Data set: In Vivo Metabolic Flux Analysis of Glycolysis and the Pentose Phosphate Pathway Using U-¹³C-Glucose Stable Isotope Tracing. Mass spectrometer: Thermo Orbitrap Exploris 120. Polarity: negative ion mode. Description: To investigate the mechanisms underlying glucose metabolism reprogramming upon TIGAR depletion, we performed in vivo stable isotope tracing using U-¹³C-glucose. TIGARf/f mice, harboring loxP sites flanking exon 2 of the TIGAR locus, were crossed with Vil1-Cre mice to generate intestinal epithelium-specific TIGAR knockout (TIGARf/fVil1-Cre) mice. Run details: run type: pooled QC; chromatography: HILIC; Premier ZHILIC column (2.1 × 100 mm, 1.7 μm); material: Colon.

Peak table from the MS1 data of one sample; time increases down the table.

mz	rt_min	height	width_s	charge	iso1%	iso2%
950.092	3.89	7.1e5	1	-	-	-
485.003	3.89	8.6e5	4	-	-	-
472.037	3.89	5.2e5	4	-	-	-
977.020	3.89	5.0e5	2	-	-	-
1043.552	3.90	7.4e5	5	2	186	-
891.025	3.90	4.0e5	1	-	-	-
403.000	3.90	4.0e5	1	-	-	-
509.022	3.90	6.4e5	8	-	-	-
732.016	3.90	5.2e5	4	-	-	-
362.982	3.90	5.1e5	5	-	-	-
783.026	3.90	4.4e5	4	-	-	-
373.010	3.91	1.3e6	4	-	-	-
127.001	3.91	1.2e6	5	-	-	-
97.672	3.91	1.1e6	4	-	-	-
619.019	3.91	9.6e5	5	-	-	-
932.027	3.91	8.7e5	5	-	-	-
895.018	3.91	8.3e5	7	-	-	-
106.784	3.91	6.1e5	4	-	-	-
88.672	3.91	4.5e5	3	-	-	-
171.028	3.91	4.3e5	2	-	-	-
137.759	3.91	3.7e5	2	-	-	-
120.032	3.91	3.2e5	2	-	-	-
291.007	3.91	1.3e6	4	-	-	-
701.023	3.91	1.2e6	4	-	-	-
79.561	3.91	9.8e5	4	-	-	-
1014.029	3.91	9.6e5	4	1	42	-
455.014	3.91	8.9e5	4	-	-	-
96.757	3.91	4.7e5	4	-	-	-
716.062	3.91	3.6e5	3	-	-	-
117.258	3.91	3.3e5	3	-	-	-
649.009	3.92	1.9e6	8	1	29	-
70.449	3.92	1.0e6	4	-	-	-
606.992	3.92	5.9e5	3	-	-	-
280.979	3.92	5.8e5	5	-	-	-
116.973	3.92	5.7e5	4	-	-	-
158.260	3.92	3.5e5	2	-	-	-
690.994	3.92	3.3e5	6	-	-	-
920.046	3.92	1.0e6	3	2	73	-
526.988	3.92	5.3e5	3	-	-	-
306.020	3.92	5.0e5	2	-	-	-
608.991	3.92	5.0e5	4	-	-	-
76.256	3.92	4.2e5	5	-	-	-
209.004	3.92	4.0e5	6	-	-	-
961.549	3.92	1.0e6	4	-	-	-
822.006	3.92	4.6e5	5	-	-	-
986.011	3.92	4.3e5	7	-	-	-
1002.550	3.93	1.6e6	4	-	-	-
973.028	3.93	1.0e6	5	2	60	-
492.990	3.93	5.3e5	8	-	-	-
932.528	3.93	4.4e5	4	-	-	-
444.985	3.93	4.3e5	4	-	-	-
99.006	3.93	4.2e5	4	-	-	-
388.021	3.93	2.8e5	2	-	-	-
537.017	3.93	1.0e6	5	-	-	-
427.019	3.93	4.8e5	6	-	-	-
658.000	3.93	4.8e5	3	-	-	-
390.001	3.94	3.3e5	5	-	-	-
814.019	3.94	2.4e5	4	-	-	-
774.075	3.94	1.8e6	5	-	-	-
282.057	3.94	1.6e6	5	-	-	-
856.078	3.94	1.1e6	5	-	-	-
938.081	3.94	6.4e5	4	-	-	-
447.067	3.94	6.3e5	5	-	-	-
223.013	3.94	5.6e5	2	-	-	-
611.073	3.94	5.6e5	5	-	-	-
365.063	3.94	4.9e5	3	-	-	-
74.025	3.95	1.9e6	4	-	-	-
308.031	3.95	3.1e5	3	-	-	-
591.025	3.95	2.6e5	5	-	-	-
985.008	3.95	1.7e6	7	-	-	-
813.015	3.95	9.9e5	7	-	-	-
119.017	3.95	6.3e5	4	-	-	-
252.066	3.95	4.3e5	2	-	-	-
307.067	3.95	3.0e5	1	-	-	-
345.015	3.96	5.8e5	4	-	-	-
229.081	3.96	3.4e5	1	-	-	-
939.084	3.96	2.9e5	3	-	-	-
225.995	3.96	2.1e5	4	-	-	-
656.996	3.96	1.5e6	8	-	-	-
410.987	3.96	5.7e5	8	-	-	-
693.076	3.96	5.1e5	5	-	-	-
554.007	3.96	2.7e5	5	-	-	-
669.107	3.96	2.4e5	3	-	-	-
739.000	3.97	1.9e6	7	-	-	-
567.006	3.97	1.6e6	8	-	-	-
341.109	3.97	5.8e5	9	-	-	-
265.048	3.97	5.5e5	4	-	-	-
387.013	3.97	3.2e5	2	-	-	-
574.993	3.97	9.8e5	5	-	-	-
403.000	3.97	5.4e5	6	-	-	-
378.104	3.97	4.3e5	2	-	-	-
862.004	3.97	3.7e5	4	-	-	-
505.100	3.97	2.2e5	3	-	-	-
320.997	3.97	2.1e5	4	-	-	-
423.112	3.97	2.1e5	4	-	-	-
775.079	3.97	6.0e5	6	-	-	-
1008.970	3.97	2.3e5	3	-	-	-
731.012	3.98	1.7e6	8	-	-	-
873.985	3.98	2.5e5	2	-	-	-
587.103	3.98	2.3e5	3	-	-	-
636.010	3.98	2.1e5	2	-	-	-
733.013	3.98	2.0e5	2	-	-	-
926.967	3.98	2.2e5	4	-	-	-
168.989	3.99	2.8e5	42	-	-	-
245.043	3.99	2.3e5	3	-	-	-
832.983	3.99	2.2e5	4	-	-	-
750.980	3.99	2.2e5	3	-	-	-
844.964	3.99	2.3e5	2	-	-	-
708.047	3.99	2.1e5	3	-	-	-
143.991	4.00	6.6e5	5	-	-	-
790.049	4.00	2.6e5	2	-	-	-
234.976	4.00	3.9e5	18	-	-	-
836.976	4.00	3.1e5	3	1	32	-
682.034	4.01	4.4e5	3	1	18	-
754.973	4.01	3.7e5	4	1	20	-
764.037	4.01	3.1e5	2	1	25	-
335.148	4.01	2.0e5	4	-	-	-
119.017	4.01	8.8e5	1	-	-	-
436.025	4.01	8.4e5	2	1	12	-
518.028	4.01	6.7e5	3	-	-	-
600.031	4.01	5.2e5	3	1	19	-
85.029	4.01	2.5e5	2	-	-	-
230.065	4.01	2.0e5	3	-	-	-
221.031	4.02	1.8e6	3	1	8	-
74.025	4.02	1.5e6	3	-	-	-
354.022	4.02	6.9e5	3	1	11	-
546.253	4.02	5.1e5	3	1	28	-
272.019	4.02	3.9e5	3	-	-	-
208.119	4.02	3.1e5	4	-	-	-
203.029	4.02	1.8e6	4	1	5	-
235.974	4.02	3.5e5	11	-	-	-
172.958	4.02	3.1e5	2	-	-	-
145.966	4.02	2.4e5	2	-	-	-
870.001	4.02	2.2e5	2	1	19	-
205.003	4.02	2.1e5	2	-	-	-
705.995	4.03	3.4e5	3	-	-	-
787.998	4.03	2.6e5	3	-	-	-
178.984	4.03	2.0e5	10	-	-	-
239.014	4.03	1.4e6	2	-	-	-
85.004	4.03	8.8e5	3	-	-	-
192.990	4.03	7.0e5	2	-	-	-
154.947	4.03	5.5e5	2	-	-	-
450.129	4.03	3.1e5	2	1	18	-
209.155	4.03	2.9e5	5	1	21	-
148.940	4.03	2.1e5	2	-	-	-
298.130	4.03	2.0e5	7	-	-	-
348.097	4.04	4.4e5	2	-	-	-
116.929	4.04	4.0e5	2	-	-	-
196.994	4.04	3.1e5	9	-	-	-
142.999	4.04	2.7e5	1	-	-	-
173.009	4.04	2.4e5	1	-	-	-
112.986	4.04	2.3e5	5	-	-	-
239.077	4.04	8.4e5	2	1	10	-
149.046	4.04	4.3e5	2	-	-	-
119.976	4.05	4.2e5	4	-	-	-
174.041	4.05	3.7e5	9	-	-	-
154.947	4.06	6.8e5	2	-	-	-
194.906	4.06	2.5e5	2	-	-	-
143.991	4.07	3.3e5	3	-	-	-
672.971	4.07	2.8e5	11	1	19	-
119.976	4.07	3.7e5	5	-	-	-
146.966	4.08	1.2e6	8	-	-	-
378.104	4.08	4.8e5	3	1	17	-
365.135	4.08	2.2e5	4	1	19	-
143.991	4.09	3.2e5	3	-	-	-
175.025	4.09	2.5e5	2	-	-	-
241.093	4.10	3.9e5	6	-	-	-
129.019	4.10	5.9e5	9	-	-	-
220.007	4.11	5.9e5	10	1	7	-
88.040	4.11	7.5e5	5	-	-	-
103.004	4.11	2.2e5	9	-	-	-
232.925	4.11	4.8e5	9	-	-	-
236.953	4.11	2.1e5	6	-	-	-
154.947	4.12	1.1e6	5	-	-	-
99.009	4.12	4.1e5	7	-	-	-
158.939	4.13	4.2e5	9	-	-	-
117.929	4.13	2.4e5	8	-	-	-
175.025	4.13	5.6e5	2	-	-	-
172.958	4.14	6.7e5	11	-	-	-
272.883	4.14	2.5e5	4	-	-	-
191.020	4.14	3.4e5	10	-	-	-
194.906	4.15	1.2e6	5	-	-	-
198.050	4.15	2.4e5	2	-	-	-
116.047	4.15	2.1e5	2	-	-	-
88.040	4.16	6.0e5	2	-	-	-
290.945	4.16	4.1e5	7	1	6	-
143.991	4.16	3.6e5	4	-	-	-
129.019	4.17	5.9e5	2	-	-	-
115.004	4.17	3.7e5	2	-	-	-
142.999	4.18	1.3e6	8	-	-	-
75.009	4.18	1.2e6	8	-	-	-
165.040	4.18	3.1e5	7	-	-	-
71.014	4.18	2.7e5	10	-	-	-
118.051	4.19	9.9e5	2	-	-	-
88.040	4.19	6.1e5	11	-	-	-
194.906	4.19	5.8e5	2	-	-	-
115.004	4.20	7.3e5	1	-	-	-
259.013	4.20	5.1e5	9	1	9	8
75.009	4.20	1.3e6	4	1	4	-
112.988	4.20	2.0e5	4	-	-	-
181.048	4.20	2.0e5	4	-	-	-
99.009	4.21	5.2e5	2	-	-	-
103.004	4.21	3.5e5	3	-	-	-
118.051	4.21	1.1e6	4	-	-	-
165.040	4.21	4.8e5	3	1	8	-
209.030	4.21	2.6e5	4	-	-	-
149.046	4.22	2.4e5	4	-	-	-
196.994	4.22	2.1e5	4	-	-	-
228.064	4.22	2.6e5	2	-	-	-
176.028	4.23	4.0e5	3	-	-	-
275.054	4.23	3.4e5	3	1	11	37
161.046	4.23	2.7e5	4	-	-	-
99.008	4.24	4.9e5	1	-	-	-
99.009	4.25	5.5e5	1	-	-	-
275.041	4.25	2.9e5	2	-	-	-
129.019	4.25	8.5e5	4	-	-	-
116.973	4.25	2.2e5	2	-	-	-
156.028	4.26	7.5e5	2	-	-	-
215.033	4.26	6.0e5	2	1	9	32
146.966	4.26	2.9e5	2	-	-	-
320.034	4.26	2.6e5	2	-	-	-
75.009	4.26	1.2e6	2	-	-	-
195.051	4.26	9.8e5	1	-	-	-
226.996	4.26	8.5e5	11	1	8	35
165.040	4.26	6.0e5	3	-	-	-
194.906	4.26	5.7e5	3	-	-	-
239.077	4.26	5.5e5	5	1	12	-
161.046	4.26	5.0e5	2	-	-	-
172.958	4.26	4.2e5	2	-	-	-
103.004	4.26	3.7e5	4	-	-	-
187.098	4.26	3.0e5	3	-	-	-
171.039	4.26	2.1e5	2	-	-	-
156.028	4.27	7.9e5	2	-	-	-
113.024	4.27	5.5e5	1	-	-	-
208.986	4.27	4.5e5	8	-	-	-
620.310	4.27	2.5e5	5	1	35	-
163.025	4.27	2.2e5	4	-	-	-
173.009	4.27	1.9e6	7	1	8	19
99.009	4.27	9.4e5	2	-	-	-
112.988	4.27	4.0e5	2	-	-	-
111.009	4.27	3.3e5	7	-	-	-
345.087	4.27	2.8e5	3	-	-	-
117.019	4.27	2.4e5	7	-	-	-
254.015	4.27	2.4e5	3	-	-	-
361.013	4.27	2.2e5	2	-	-	-
230.039	4.28	4.6e5	2	-	-	-
257.078	4.28	2.1e5	1	-	-	-
227.065	4.28	8.3e5	2	-	-	-
242.076	4.28	2.9e5	2	-	-	-
146.065	4.28	2.8e5	2	-	-	-
203.021	4.28	2.3e5	1	-	-	-
167.044	4.28	2.1e5	2	-	-	-
249.047	4.28	2.1e5	2	-	-	-
116.007	4.29	1.6e6	2	-	-	-
175.034	4.29	4.4e5	4	-	-	-
447.061	4.29	2.0e5	1	-	-	-
274.950	4.29	1.2e6	5	-	-	-
256.939	4.29	9.3e5	4	-	-	-
549.083	4.29	2.1e5	2	-	-	-
511.127	4.29	2.0e5	4	-	-	-
533.109	4.29	3.2e5	2	-	-	-
709.141	4.29	2.9e5	4	-	-	-
777.060	4.30	2.5e5	3	-	-	-
695.152	4.30	2.0e5	1	-	-	-
238.929	4.30	2.0e5	3	-	-	-
128.035	4.30	9.7e5	4	-	-	-
146.065	4.30	7.8e5	5	-	-	-
542.093	4.30	2.2e5	3	-	-	-
725.115	4.30	1.9e5	4	-	-	-
127.004	4.31	1.3e6	3	-	-	-
358.046	4.31	7.9e5	3	1	25	50
641.071	4.31	7.4e5	2	1	32	-
131.035	4.31	4.6e5	3	-	-	-
755.077	4.31	4.1e5	3	1	32	-
152.996	4.31	3.8e5	2	-	-	-
730.179	4.31	2.9e5	3	-	-	-
253.002	4.31	2.6e5	4	-	-	-
375.003	4.31	2.1e5	2	-	-	-
809.025	4.31	2.1e5	1	-	-	-
101.024	4.31	1.8e6	4	-	-	-
389.013	4.31	1.8e6	3	-	-	-
587.027	4.31	1.7e6	2	1	21	-
203.087	4.31	1.7e6	4	-	-	-
129.019	4.31	1.1e6	5	-	-	-
72.993	4.31	1.1e6	5	-	-	-
73.029	4.31	1.0e6	4	-	-	-
201.071	4.31	9.8e5	3	1	20	19
443.057	4.31	9.5e5	2	-	-	-
351.057	4.31	8.2e5	2	-	-	-
234.992	4.31	7.0e5	5	-	-	-
739.104	4.31	5.3e5	3	-	-	-
174.017	4.31	5.2e5	6	-	-	-
657.045	4.31	3.6e5	2	-	-	-
372.031	4.31	3.6e5	3	-	-	-
603.001	4.31	3.4e5	2	-	-	-
157.014	4.31	3.2e5	2	-	-	-
421.075	4.31	3.0e5	2	-	-	-
410.995	4.31	2.5e5	4	-	-	-
983.055	4.31	2.5e5	1	-	-	-
1005.036	4.31	2.5e5	2	-	-	-
189.004	4.31	2.0e5	2	-	-	-
112.052	4.32	7.2e5	8	-	-	-
839.085	4.32	4.3e5	2	-	-	-
822.997	4.32	4.1e5	2	-	-	-
801.015	4.32	3.8e5	2	-	-	-
989.062	4.32	2.6e5	2	-	-	-
459.031	4.32	2.5e5	2	-	-	-
769.067	4.32	1.8e6	2	1	24	-
785.041	4.32	1.3e6	2	1	38	13
109.041	4.32	6.2e5	3	-	-	-
593.035	4.32	3.4e5	3	-	-	-
855.059	4.32	3.2e5	2	-	-	-
609.009	4.32	2.4e5	3	-	-	-
791.049	4.33	1.1e6	2	1	25	-
807.023	4.33	9.3e5	3	1	43	-
541.090	4.33	8.1e5	3	-	-	-
395.021	4.33	7.1e5	3	-	-	-
83.014	4.33	4.5e5	5	-	-	-
570.045	4.33	1.9e5	2	-	-	-
761.086	4.33	3.1e5	3	-	-	-
557.064	4.33	3.0e5	4	-	-	-
390.016	4.33	2.6e5	3	-	-	-
563.072	4.34	2.2e5	4	-	-	-
127.051	4.34	1.8e6	2	-	-	-
343.076	4.34	1.4e6	5	1	14	-
701.160	4.34	2.2e5	1	-	-	-
177.029	4.35	1.6e6	1	-	-	-
260.002	4.35	4.3e5	2	-	-	-
481.164	4.35	2.9e5	3	-	-	-
329.087	4.35	2.7e5	6	-	-	-
203.020	4.35	2.6e5	2	-	-	-
249.047	4.35	2.0e5	2	-	-	-
208.986	4.35	2.0e5	2	-	-	-
173.009	4.36	1.3e6	2	-	-	-
128.035	4.36	6.8e5	1	-	-	-
226.996	4.36	4.4e5	2	-	-	-
167.044	4.36	3.2e5	3	-	-	-
257.078	4.36	2.9e5	2	-	-	-
290.945	4.36	2.5e5	2	-	-	-
142.999	4.36	1.7e6	2	1	5	-
227.065	4.36	1.1e6	3	1	9	-
230.039	4.37	1.1e6	2	1	6	-
88.040	4.37	4.9e5	2	-	-	-
154.947	4.37	2.2e5	3	-	-	-
134.895	4.37	2.0e5	2	-	-	-
361.091	4.37	7.2e5	2	1	17	29
165.040	4.37	5.1e5	2	-	-	-
171.006	4.37	4.8e5	1	-	-	-
118.051	4.37	4.2e5	1	-	-	-
388.110	4.37	4.1e5	2	1	13	-
128.035	4.38	8.5e5	5	-	-	-
303.081	4.38	2.3e5	2	-	-	-
741.271	4.38	2.0e5	2	1	31	-
71.014	4.38	7.8e5	4	-	-	-
659.267	4.38	3.1e5	2	1	21	-
286.102	4.38	2.6e5	4	-	-	-
163.061	4.38	2.3e5	2	-	-	-
737.226	4.38	2.3e5	2	-	-	-
595.202	4.38	2.2e5	2	-	-	-
655.223	4.38	8.5e5	5	1	25	-
784.150	4.38	7.1e5	5	1	33	-
444.172	4.38	2.7e5	2	1	19	-
175.072	4.38	2.2e5	2	-	-	-
916.370	4.38	2.1e5	3	1	57	-
398.120	4.39	7.6e5	5	-	-	-
770.301	4.39	6.5e5	4	1	29	-
74.025	4.39	9.3e5	4	-	-	-
912.325	4.39	9.1e5	4	1	32	9
177.040	4.39	3.9e5	5	-	-	-
777.226	4.39	2.8e5	3	-	-	-
928.299	4.39	2.5e5	4	-	-	-
384.972	4.39	2.0e5	35	-	-	-
905.777	4.40	2.3e5	2	2	58	-
118.051	4.40	1.1e6	2	-	-	-
257.043	4.40	6.7e5	3	-	-	-
88.040	4.40	5.8e5	5	-	-	-
209.155	4.40	5.3e5	5	1	18	-
78.958	4.40	3.5e5	3	-	-	-
120.032	4.40	2.4e5	13	-	-	-
134.047	4.40	2.1e5	21	-	-	-
209.030	4.40	2.0e5	4	-	-	-
244.084	4.41	1.6e6	3	1	12	-
89.024	4.41	1.6e6	7	1	5	-
168.043	4.41	1.2e6	3	-	-	-
277.140	4.41	7.1e5	3	-	-	-
375.154	4.41	2.7e5	2	-	-	-
133.014	4.41	2.2e5	4	-	-	-
302.101	4.41	2.1e5	2	-	-	-
78.959	4.41	9.7e5	4	-	-	-
129.019	4.41	9.5e5	4	-	-	-
152.996	4.41	9.0e5	4	-	-	-
203.087	4.41	8.8e5	4	-	-	-
319.091	4.41	8.5e5	4	1	14	-
171.006	4.41	8.5e5	5	-	-	-
299.102	4.41	7.4e5	3	1	15	-
428.109	4.41	6.8e5	4	-	-	-
136.033	4.41	3.4e5	5	-	-	-
92.259	4.41	2.9e5	3	-	-	-
499.183	4.41	2.9e5	3	-	-	-
253.144	4.41	2.7e5	3	-	-	-
